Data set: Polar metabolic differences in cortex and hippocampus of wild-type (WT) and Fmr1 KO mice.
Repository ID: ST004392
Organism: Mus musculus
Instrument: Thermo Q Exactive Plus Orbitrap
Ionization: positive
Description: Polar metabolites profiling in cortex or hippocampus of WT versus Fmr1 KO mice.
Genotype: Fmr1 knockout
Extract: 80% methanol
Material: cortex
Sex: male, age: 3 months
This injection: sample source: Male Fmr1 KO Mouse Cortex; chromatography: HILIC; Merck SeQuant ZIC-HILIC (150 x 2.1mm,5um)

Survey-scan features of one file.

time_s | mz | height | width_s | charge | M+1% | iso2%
6 | 146.980 | 1.4e6 | 6 | - | - | -
13 | 149.023 | 1.4e6 | 165 | - | - | -
16 | 171.113 | 1.6e6 | 10 | - | - | -
22 | 144.982 | 1.4e7 | 6 | 1 | 5 | 44
22 | 155.154 | 3.1e6 | 22 | - | - | -
22 | 157.079 | 2.4e6 | 28 | - | - | -
22 | 104.107 | 1.8e6 | 10 | 1 | 6 | -
22 | 171.113 | 1.6e6 | 9 | - | - | -
22 | 103.956 | 1.5e6 | 6 | - | - | -
22 | 185.111 | 1.0e6 | 29 | 1 | 10 | -
22 | 105.954 | 7.4e5 | 6 | - | - | -
25 | 118.086 | 6.9e6 | 86 | - | - | -
26 | 104.107 | 2.0e6 | 4 | 1 | 6 | -
26 | 86.097 | 9.7e5 | 10 | - | - | -
32 | 88.076 | 3.6e6 | 22 | - | - | -
38 | 157.079 | 1.8e6 | 22 | - | - | -
53 | 113.108 | 1.0e6 | 16 | - | - | -
60 | 171.113 | 1.6e6 | 15 | - | - | -
61 | 88.076 | 3.8e6 | 47 | - | - | -
63 | 131.162 | 6.8e5 | 36 | - | - | -
77 | 130.159 | 9.6e6 | 45 | 1 | 8 | -
79 | 74.097 | 2.7e6 | 10 | - | - | -
86 | 74.097 | 1.2e7 | 6 | 1 | 4 | -
86 | 144.982 | 8.5e6 | 6 | 1 | 5 | 45
86 | 158.096 | 6.3e6 | 6 | - | - | -
86 | 836.543 | 5.8e6 | 10 | 1 | 52 | 17
86 | 155.154 | 3.0e6 | 7 | 1 | 11 | -
86 | 627.534 | 2.2e6 | 10 | 1 | 47 | 14
86 | 157.079 | 2.1e6 | 26 | - | - | -
86 | 104.107 | 1.8e6 | 25 | 1 | 6 | -
86 | 194.085 | 1.1e6 | 13 | - | - | -
86 | 103.956 | 8.6e5 | 10 | - | - | -
86 | 168.069 | 8.0e5 | 6 | - | - | -
86 | 86.097 | 8.0e5 | 23 | - | - | -
86 | 663.453 | 7.6e5 | 10 | 1 | 44 | 13
86 | 790.561 | 7.3e5 | 12 | 1 | 46 | -
86 | 904.590 | 6.7e5 | 10 | 1 | 48 | 19
88 | 662.571 | 2.9e6 | 12 | 1 | 42 | 12
88 | 215.154 | 2.0e6 | 28 | 1 | 18 | -
88 | 792.553 | 1.1e6 | 16 | 1 | 51 | 17
88 | 768.553 | 1.0e6 | 17 | 1 | 49 | -
89 | 782.569 | 1.7e6 | 10 | 1 | 45 | 18
89 | 806.569 | 8.9e5 | 12 | 1 | 54 | -
89 | 706.538 | 7.6e5 | 12 | 1 | 41 | 13
91 | 732.554 | 1.1e6 | 13 | 1 | 44 | -
91 | 812.654 | 6.3e5 | 17 | 1 | 56 | -
91 | 786.600 | 6.1e5 | 14 | 1 | 53 | -
92 | 760.584 | 8.5e6 | 16 | 1 | 46 | 19
92 | 734.569 | 7.3e6 | 16 | 1 | 46 | 10
92 | 393.286 | 3.0e6 | 23 | 1 | 23 | 3
92 | 731.606 | 3.0e6 | 19 | 1 | 42 | 11
92 | 376.259 | 2.3e6 | 25 | 1 | 23 | 3
92 | 810.600 | 1.4e6 | 13 | 1 | 47 | 16
92 | 788.615 | 1.1e6 | 26 | 1 | 42 | 14
92 | 449.348 | 7.1e5 | 16 | 1 | 28 | -
92 | 184.073 | 6.2e5 | 20 | - | - | -
98 | 657.234 | 7.4e6 | 12 | 1 | 28 | 7
98 | 274.092 | 2.3e6 | 15 | 1 | 13 | 3
98 | 292.102 | 1.1e6 | 13 | - | - | -
99 | 919.492 | 1.5e6 | 16 | 2 | 91 | -
102 | 366.139 | 9.7e5 | 22 | 1 | 16 | -
104 | 144.982 | 3.3e6 | 6 | - | - | -
104 | 146.980 | 1.5e6 | 6 | - | - | -
106 | 496.340 | 2.9e6 | 25 | 1 | 26 | 4
106 | 258.243 | 1.3e6 | 23 | 1 | 17 | -
108 | 370.258 | 2.9e6 | 12 | 1 | 22 | -
108 | 335.221 | 1.9e6 | 13 | 1 | 22 | -
108 | 317.211 | 1.7e6 | 12 | 1 | 24 | -
108 | 104.107 | 1.6e6 | 9 | - | - | -
108 | 299.200 | 6.7e5 | 12 | - | - | -
109 | 255.159 | 7.0e5 | 9 | 1 | 14 | -
112 | 163.112 | 1.4e6 | 13 | 1 | 13 | -
112 | 233.117 | 7.4e5 | 10 | 1 | 16 | -
114 | 261.127 | 4.5e6 | 9 | 1 | 11 | 5
114 | 204.105 | 3.4e6 | 9 | 1 | 13 | 5
114 | 290.269 | 1.1e6 | 16 | 1 | 20 | -
115 | 123.081 | 7.3e5 | 17 | - | - | -
117 | 344.279 | 7.4e5 | 13 | 1 | 24 | -
118 | 158.096 | 6.1e6 | 7 | 1 | 12 | -
118 | 226.180 | 2.7e6 | 9 | 1 | 13 | -
118 | 215.154 | 1.9e6 | 9 | - | - | -
118 | 104.107 | 1.8e6 | 7 | - | - | -
118 | 244.191 | 9.2e5 | 9 | 1 | 15 | -
118 | 185.111 | 8.4e5 | 9 | - | - | -
118 | 172.112 | 7.0e5 | 7 | - | - | -
118 | 267.180 | 6.0e5 | 9 | - | - | -
120 | 156.138 | 1.1e6 | 12 | 1 | 11 | -
120 | 223.154 | 6.1e5 | 9 | - | - | -
122 | 274.092 | 3.1e6 | 7 | 1 | 10 | -
122 | 239.139 | 2.9e6 | 7 | 1 | 13 | -
122 | 239.149 | 1.3e6 | 7 | - | - | -
122 | 292.103 | 1.3e6 | 7 | 1 | 12 | -
122 | 275.106 | 1.1e6 | 6 | - | - | -
122 | 218.085 | 5.9e5 | 4 | - | - | -
124 | 288.217 | 6.4e5 | 7 | - | - | -
127 | 171.113 | 2.3e6 | 48 | - | - | -
127 | 195.123 | 1.6e6 | 22 | 1 | 10 | -
128 | 260.186 | 9.5e5 | 28 | 1 | 15 | -
128 | 219.080 | 9.5e5 | 29 | 1 | 10 | 6
131 | 171.113 | 2.4e6 | 13 | - | - | -
136 | 118.086 | 7.8e6 | 52 | 1 | 6 | -
136 | 158.096 | 4.2e6 | 6 | 1 | 13 | -
136 | 144.982 | 3.6e6 | 6 | 1 | 4 | 45
136 | 157.079 | 1.8e6 | 23 | 1 | 6 | -
136 | 194.085 | 7.5e5 | 44 | 1 | 8 | -
136 | 279.093 | 6.8e5 | 9 | - | - | -
138 | 114.092 | 1.7e6 | 22 | 1 | 7 | -
143 | 113.108 | 1.5e6 | 25 | - | - | -
153 | 113.108 | 1.4e6 | 17 | - | - | -
159 | 88.076 | 3.9e6 | 25 | - | - | -
162 | 124.059 | 1.1e6 | 4 | - | - | -
166 | 298.097 | 8.3e5 | 29 | - | - | -
169 | 144.982 | 1.3e7 | 6 | 1 | 4 | 44
169 | 114.066 | 7.0e6 | 33 | - | - | -
169 | 104.107 | 5.2e6 | 6 | 1 | 6 | -
169 | 155.154 | 4.6e6 | 6 | 1 | 9 | -
169 | 199.180 | 3.0e6 | 42 | 1 | 12 | -
169 | 157.079 | 2.7e6 | 6 | 1 | 8 | 4
169 | 215.154 | 2.0e6 | 6 | 1 | 15 | -
169 | 111.092 | 1.8e6 | 4 | 1 | 6 | -
169 | 113.108 | 1.4e6 | 24 | - | - | -
169 | 103.956 | 1.1e6 | 10 | - | - | -
169 | 185.111 | 1.1e6 | 6 | - | - | -
169 | 136.062 | 1.0e6 | 6 | - | - | -
169 | 168.069 | 7.8e5 | 6 | - | - | -
169 | 74.072 | 6.9e5 | 9 | - | - | -
169 | 73.077 | 6.2e5 | 6 | - | - | -
169 | 86.061 | 6.0e5 | 85 | - | - | -
170 | 158.096 | 5.9e6 | 6 | 1 | 11 | -
170 | 88.076 | 3.3e6 | 13 | - | - | -
170 | 86.097 | 1.4e6 | 6 | - | - | -
170 | 172.112 | 7.0e5 | 4 | - | - | -
170 | 127.050 | 6.2e5 | 39 | - | - | -
176 | 123.055 | 3.3e8 | 10 | - | - | -
179 | 530.530 | 8.8e5 | 7 | - | - | -
179 | 86.097 | 7.5e5 | 10 | - | - | -
181 | 171.149 | 6.9e6 | 6 | - | - | -
181 | 123.070 | 8.5e5 | 17 | - | - | -
182 | 144.982 | 2.5e6 | 6 | - | - | -
182 | 146.980 | 1.3e6 | 6 | - | - | -
183 | 123.055 | 4.3e8 | 7 | 1 | 7 | -
183 | 155.154 | 2.8e6 | 6 | - | - | -
183 | 111.092 | 1.4e6 | 7 | - | - | -
186 | 80.050 | 3.1e6 | 11 | 1 | 7 | -
186 | 124.052 | 3.0e6 | 23 | 1 | 8 | -
188 | 153.066 | 2.2e6 | 14 | - | - | -
188 | 136.039 | 7.9e5 | 24 | - | - | -
188 | 96.045 | 7.5e5 | 24 | - | - | -
188 | 123.047 | 6.7e5 | 9 | - | - | -
188 | 119.060 | 6.2e5 | 24 | 1 | 16 | -
191 | 123.041 | 7.1e5 | 6 | - | - | -
192 | 74.097 | 5.8e6 | 17 | - | - | -
192 | 88.076 | 3.7e6 | 22 | - | - | -
192 | 144.982 | 3.3e6 | 6 | - | - | -
192 | 146.980 | 1.3e6 | 6 | - | - | -
192 | 167.093 | 6.9e5 | 23 | - | - | -
193 | 153.066 | 2.5e6 | 9 | 1 | 9 | -
195 | 246.170 | 1.8e6 | 58 | 1 | 14 | -
196 | 250.093 | 1.2e6 | 22 | 1 | 13 | -
198 | 144.982 | 5.1e6 | 9 | 1 | 4 | 49
199 | 171.113 | 1.6e6 | 27 | - | - | -
199 | 205.064 | 7.2e5 | 30 | - | - | -
202 | 158.096 | 4.7e6 | 7 | 1 | 11 | 1
202 | 146.980 | 1.8e6 | 6 | - | - | -
202 | 113.108 | 1.6e6 | 14 | - | - | -
205 | 171.149 | 6.6e6 | 42 | - | - | -
205 | 215.154 | 1.4e6 | 7 | - | - | -
205 | 149.023 | 1.2e6 | 303 | - | - | -
205 | 139.123 | 9.2e5 | 35 | - | - | -
208 | 158.096 | 3.8e6 | 9 | - | - | -
208 | 176.038 | 6.8e5 | 32 | - | - | -
209 | 116.071 | 6.4e5 | 32 | - | - | -
212 | 171.113 | 1.6e6 | 50 | - | - | -
212 | 111.092 | 8.1e5 | 10 | - | - | -
214 | 114.092 | 6.4e5 | 9 | 1 | 9 | -
215 | 113.108 | 1.7e6 | 12 | - | - | -
220 | 88.076 | 3.6e6 | 23 | - | - | -
222 | 114.092 | 6.7e5 | 50 | - | - | -
230 | 158.096 | 2.7e6 | 6 | - | - | -
230 | 150.055 | 8.7e5 | 13 | - | - | -
231 | 114.066 | 3.3e6 | 12 | - | - | -
231 | 113.108 | 1.8e6 | 9 | - | - | -
231 | 130.159 | 1.2e6 | 50 | - | - | -
233 | 171.149 | 5.0e6 | 10 | - | - | -
233 | 271.074 | 2.4e6 | 36 | 1 | 14 | -
234 | 232.154 | 1.2e7 | 46 | 1 | 12 | -
235 | 168.066 | 9.0e5 | 17 | - | - | -
238 | 171.149 | 5.0e6 | 22 | - | - | -
238 | 113.108 | 2.1e6 | 10 | - | - | -
241 | 268.084 | 1.1e6 | 27 | - | - | -
243 | 155.154 | 3.2e6 | 7 | 1 | 10 | -
243 | 157.079 | 2.0e6 | 19 | - | - | -
243 | 215.154 | 1.9e6 | 9 | 1 | 13 | -
243 | 185.111 | 8.0e5 | 20 | - | - | -
244 | 158.096 | 2.3e6 | 10 | 1 | 12 | -
244 | 111.092 | 1.9e6 | 24 | 1 | 6 | -
244 | 139.123 | 1.4e6 | 43 | - | - | -
244 | 268.150 | 8.5e5 | 14 | - | - | -
245 | 74.097 | 6.1e6 | 13 | - | - | -
245 | 104.107 | 3.7e6 | 6 | - | - | -
